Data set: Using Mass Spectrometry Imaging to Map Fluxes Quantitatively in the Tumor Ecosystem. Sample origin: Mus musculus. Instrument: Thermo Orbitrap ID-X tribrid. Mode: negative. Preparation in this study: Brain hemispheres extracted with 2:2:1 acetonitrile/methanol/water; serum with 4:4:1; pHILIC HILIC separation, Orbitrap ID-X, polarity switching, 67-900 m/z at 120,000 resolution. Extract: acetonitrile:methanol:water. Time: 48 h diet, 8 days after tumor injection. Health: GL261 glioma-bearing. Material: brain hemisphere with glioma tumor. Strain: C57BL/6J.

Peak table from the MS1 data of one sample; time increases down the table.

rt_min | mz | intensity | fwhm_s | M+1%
1.86 | 131.071 | 6.9e3 | 9 | -
1.86 | 74.991 | 6.9e3 | 7 | -
1.86 | 97.030 | 6.8e3 | 5 | -
1.86 | 117.019 | 6.8e3 | 9 | -
1.86 | 80.965 | 6.4e3 | 13 | -
1.86 | 173.046 | 6.4e3 | 7 | -
1.86 | 187.098 | 6.3e3 | 5 | -
1.86 | 101.061 | 5.4e3 | 13 | -
1.86 | 180.034 | 5.4e3 | 5 | -
1.86 | 173.082 | 4.6e3 | 9 | -
1.86 | 140.986 | 3.6e3 | 11 | -
1.86 | 114.056 | 3.1e3 | 9 | -
1.86 | 178.051 | 3.0e3 | 28 | -
1.86 | 89.003 | 2.9e3 | 7 | -
1.86 | 180.067 | 2.7e3 | 5 | -
1.86 | 84.009 | 2.7e3 | 9 | -
1.86 | 187.061 | 2.6e3 | 13 | -
1.86 | 130.087 | 2.6e3 | 9 | -
1.86 | 155.002 | 2.4e3 | 7 | -
1.86 | 115.076 | 2.3e3 | 23 | -
1.86 | 203.093 | 2.1e3 | 14 | -
1.86 | 154.087 | 1.8e3 | 11 | -
1.86 | 201.077 | 1.5e3 | 7 | -
1.88 | 186.045 | 2.6e4 | 7 | -
1.88 | 161.009 | 2.3e4 | 7 | -
1.88 | 130.051 | 1.8e4 | 9 | -
1.88 | 75.962 | 1.1e4 | 16 | -
1.88 | 94.979 | 1.0e4 | 9 | -
1.88 | 135.030 | 9.6e3 | 7 | -
1.88 | 191.020 | 9.1e3 | 12 | -
1.88 | 78.959 | 8.7e3 | 7 | -
1.88 | 189.034 | 8.0e3 | 5 | -
1.88 | 246.067 | 7.6e3 | 5 | -
1.88 | 406.273 | 7.3e3 | 5 | -
1.88 | 380.258 | 7.2e3 | 7 | -
1.88 | 177.040 | 6.3e3 | 9 | -
1.88 | 142.051 | 3.1e3 | 14 | -
1.88 | 149.046 | 2.2e3 | 18 | -
1.88 | 86.025 | 1.6e3 | 37 | -
1.88 | 147.030 | 1.6e3 | 18 | -
1.91 | 117.019 | 3.0e4 | 7 | -
1.94 | 88.040 | 1.9e4 | 9 | 14
1.94 | 281.100 | 1.2e4 | 9 | -
1.94 | 181.051 | 6.3e3 | 11 | -
1.94 | 316.120 | 3.0e3 | 16 | -
1.97 | 309.113 | 4.9e3 | 11 | -
1.97 | 319.049 | 4.6e3 | 7 | -
1.97 | 168.014 | 3.7e3 | 11 | -
1.97 | 215.838 | 2.5e3 | 7 | -
2.00 | 88.041 | 3.2e4 | 9 | 9
2.03 | 89.027 | 2.1e4 | 20 | -
2.03 | 89.003 | 4.9e3 | 20 | -
2.03 | 115.021 | 4.2e3 | 13 | -
2.03 | 89.276 | 2.2e3 | 20 | -
2.06 | 186.043 | 1.5e4 | 7 | -
2.06 | 283.265 | 1.3e4 | 7 | -
2.06 | 482.753 | 6.3e3 | 9 | -
2.06 | 316.122 | 6.3e3 | 9 | -
2.06 | 325.185 | 2.7e3 | 11 | -
2.06 | 172.958 | 2.6e3 | 14 | -
2.09 | 187.049 | 7.0e3 | 18 | -
2.12 | 189.046 | 5.9e3 | 18 | -
2.12 | 288.987 | 4.2e3 | 7 | -
2.12 | 192.998 | 3.9e3 | 11 | -
2.12 | 88.993 | 3.7e3 | 12 | -
2.12 | 89.075 | 2.5e3 | 27 | -
2.15 | 89.017 | 7.7e3 | 16 | -
2.15 | 89.020 | 7.6e3 | 9 | -
2.15 | 87.008 | 5.0e3 | 14 | -
2.15 | 89.046 | 4.7e3 | 27 | -
2.15 | 89.033 | 4.6e3 | 18 | -
2.15 | 89.076 | 3.4e3 | 20 | -
2.15 | 89.050 | 2.9e3 | 16 | -
2.15 | 227.068 | 1.9e3 | 9 | -
2.15 | 736.693 | 1.8e3 | 29 | -
2.15 | 88.989 | 1.8e3 | 12 | -
2.18 | 173.495 | 1.6e4 | 9 | -
2.18 | 91.028 | 1.5e4 | 14 | -
2.18 | 111.019 | 1.4e4 | 12 | -
2.18 | 89.004 | 1.2e4 | 12 | -
2.18 | 89.045 | 1.2e4 | 9 | -
2.18 | 89.044 | 7.4e3 | 11 | -
2.18 | 89.004 | 5.4e3 | 18 | -
2.18 | 91.030 | 4.8e3 | 12 | -
2.18 | 89.009 | 3.5e3 | 20 | -
2.18 | 88.973 | 3.3e3 | 18 | -
2.18 | 89.055 | 3.1e3 | 16 | -
2.18 | 89.010 | 2.7e3 | 18 | -
2.18 | 298.990 | 2.5e3 | 12 | -
2.18 | 89.051 | 2.4e3 | 16 | -
2.18 | 89.058 | 2.1e3 | 25 | -
2.21 | 221.013 | 2.6e4 | 16 | 13
2.21 | 270.976 | 2.6e4 | 16 | -
2.21 | 89.030 | 8.9e3 | 25 | -
2.21 | 89.030 | 7.6e3 | 18 | -
2.21 | 166.018 | 6.5e3 | 5 | -
2.21 | 115.021 | 6.4e3 | 12 | -
2.21 | 89.034 | 5.4e3 | 11 | -
2.21 | 288.987 | 5.0e3 | 9 | -
2.21 | 89.037 | 4.0e3 | 18 | -
